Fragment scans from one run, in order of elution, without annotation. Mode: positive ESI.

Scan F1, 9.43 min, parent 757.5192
mz,intensity
757.5198,999
184.0747,27
284.8187,13
117.0942,13

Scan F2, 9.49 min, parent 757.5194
mz,intensity
757.5189,999
446.7188,7
80.9504,5

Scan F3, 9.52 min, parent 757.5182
mz,intensity
757.5192,999
117.0918,9
506.3365,7

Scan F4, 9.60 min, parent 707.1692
mz,intensity
707.1704,999
356.0722,18
357.0679,18
355.0730,16
268.9982,12
149.0459,11
299.0607,11
223.0646,10
373.1037,9
281.0550,9
283.0521,9
341.0257,8
225.0675,7
300.0625,7
282.0555,7
371.1028,6
358.0682,6
431.0865,6
342.0229,6
301.0613,6
286.0099,6
285.0105,5
343.0193,5
224.0633,5

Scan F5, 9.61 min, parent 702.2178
mz,intensity
355.0710,999
285.0135,452
223.0658,448
299.0635,354
281.0528,340
341.0182,290
359.0319,289
357.0715,236
356.0698,224
267.0030,197
371.0997,174
184.8880,146
149.0463,139
268.0050,134
342.0215,134
167.0559,122
360.0281,119
431.0818,117
225.0444,115
284.8133,105
373.0948,103

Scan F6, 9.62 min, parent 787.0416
mz,intensity
787.0416,999
783.8711,127
783.5357,91
784.2071,91
784.5477,63
784.8690,23
284.8206,21
184.0738,18
129.9889,15

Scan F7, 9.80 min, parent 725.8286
mz,intensity
725.8309,999
725.4951,948
726.1655,517

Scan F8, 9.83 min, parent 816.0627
mz,intensity
816.0626,999
814.5485,58
814.4845,16
284.8108,16

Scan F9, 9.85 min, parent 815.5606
mz,intensity
815.5610,999
284.8150,14
365.1382,11

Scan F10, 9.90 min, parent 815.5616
mz,intensity
815.5607,999
184.0765,6
447.2927,6

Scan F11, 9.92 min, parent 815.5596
mz,intensity
815.5596,999
814.0385,6
621.4078,5

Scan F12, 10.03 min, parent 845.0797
mz,intensity
845.0828,999
841.9173,86
842.5866,83
842.2565,83
841.5797,78
843.5754,69
117.9605,29
284.8164,25
842.9130,22

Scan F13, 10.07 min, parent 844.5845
mz,intensity
844.5818,999
841.9152,45
842.2531,34
841.5762,29
842.5859,19
784.1917,19
783.1803,17
781.1714,9
782.1769,9

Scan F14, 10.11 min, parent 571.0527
mz,intensity
571.0543,999
569.4615,55
247.0418,52

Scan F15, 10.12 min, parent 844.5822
mz,intensity
844.5809,999
841.9092,36
842.5812,26
842.2416,25
841.5963,16
337.1043,7
842.9010,5

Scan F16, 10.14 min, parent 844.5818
mz,intensity
844.5807,999
841.9096,41
842.2470,40
842.5869,24
841.5850,16
190.9032,6
117.0939,6
563.3800,5
842.9218,5
264.2750,5

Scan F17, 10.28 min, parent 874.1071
mz,intensity
874.1055,999
872.5917,145
190.9035,19

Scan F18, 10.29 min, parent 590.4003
mz,intensity
590.4008,999
281.0566,74

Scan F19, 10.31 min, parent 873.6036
mz,intensity
873.6019,999
233.1773,12
157.1035,11

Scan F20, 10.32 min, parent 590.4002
mz,intensity
590.3991,999
117.9599,52
355.0792,45
587.5437,44

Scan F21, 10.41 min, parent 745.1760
mz,intensity
745.1766,999
190.9043,76
281.0457,54
300.0609,49

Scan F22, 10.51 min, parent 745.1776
mz,intensity
745.1773,999
115.9644,54
190.9025,34

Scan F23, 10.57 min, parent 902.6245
mz,intensity
903.1230,999
902.6239,865
901.6176,76
902.1130,46

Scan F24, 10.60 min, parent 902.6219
mz,intensity
902.6199,999
119.9575,17

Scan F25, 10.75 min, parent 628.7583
mz,intensity
628.7575,999
355.0710,114
285.0107,56
281.0502,43
223.0644,42
261.1356,40

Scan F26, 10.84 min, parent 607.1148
mz,intensity
117.9603,999
175.1345,925
87.0449,908
115.9656,859
355.0728,859
108.0851,818
117.0935,727
285.0098,710
605.4138,686

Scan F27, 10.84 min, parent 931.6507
mz,intensity
931.6418,999
117.0917,43

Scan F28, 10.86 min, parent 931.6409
mz,intensity
931.6431,999
190.9063,63

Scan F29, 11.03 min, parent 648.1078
mz,intensity
648.1060,999
337.1055,75
117.9613,28
391.2630,22

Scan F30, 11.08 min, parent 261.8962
mz,intensity
235.0874,999
234.0818,782
219.0928,429
115.9645,376
132.0460,299
208.0778,289
233.0730,269
206.0857,219
202.8687,204
205.0789,192

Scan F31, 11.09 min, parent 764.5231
mz,intensity
764.5249,999
764.1889,885
764.8589,767

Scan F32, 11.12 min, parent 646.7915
mz,intensity
380.2526,999
337.1088,803
438.2904,712
115.9671,659
117.0912,627
447.2939,496

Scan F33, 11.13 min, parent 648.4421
mz,intensity
648.4405,999
337.1017,37
467.3121,11
621.4201,9
505.3404,8
117.9606,8
338.1074,7
119.9552,7
158.9876,6
516.3456,6
409.2649,6
645.4855,6

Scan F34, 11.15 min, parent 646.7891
mz,intensity
337.1065,999

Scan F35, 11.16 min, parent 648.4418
mz,intensity
648.4414,999
337.1013,17
563.3726,11
117.9593,11
505.3343,7
322.1992,7

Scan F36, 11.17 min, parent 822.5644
mz,intensity
822.5645,999
764.1969,99
190.9036,48

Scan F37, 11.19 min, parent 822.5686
mz,intensity
822.5645,999
764.5239,98
764.8619,89
765.1885,68
764.1872,45

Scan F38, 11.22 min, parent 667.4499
mz,intensity
667.4537,999
648.1075,208
648.4398,118
665.3476,93

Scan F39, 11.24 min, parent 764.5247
mz,intensity
764.5255,999
438.7957,26
365.1385,24
677.9485,16

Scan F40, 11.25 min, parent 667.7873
mz,intensity
667.7891,999
184.8880,59

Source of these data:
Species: Homo sapiens
Acquired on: maXis
Preparation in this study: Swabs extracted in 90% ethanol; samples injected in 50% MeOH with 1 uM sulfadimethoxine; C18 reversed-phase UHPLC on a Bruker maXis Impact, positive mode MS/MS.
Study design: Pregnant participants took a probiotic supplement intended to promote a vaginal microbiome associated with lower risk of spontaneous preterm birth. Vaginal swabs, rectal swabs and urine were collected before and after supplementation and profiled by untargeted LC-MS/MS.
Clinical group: pregnant
Treatment: after probiotic supplement
Method: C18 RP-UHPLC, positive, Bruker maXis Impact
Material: vaginal swab
Project: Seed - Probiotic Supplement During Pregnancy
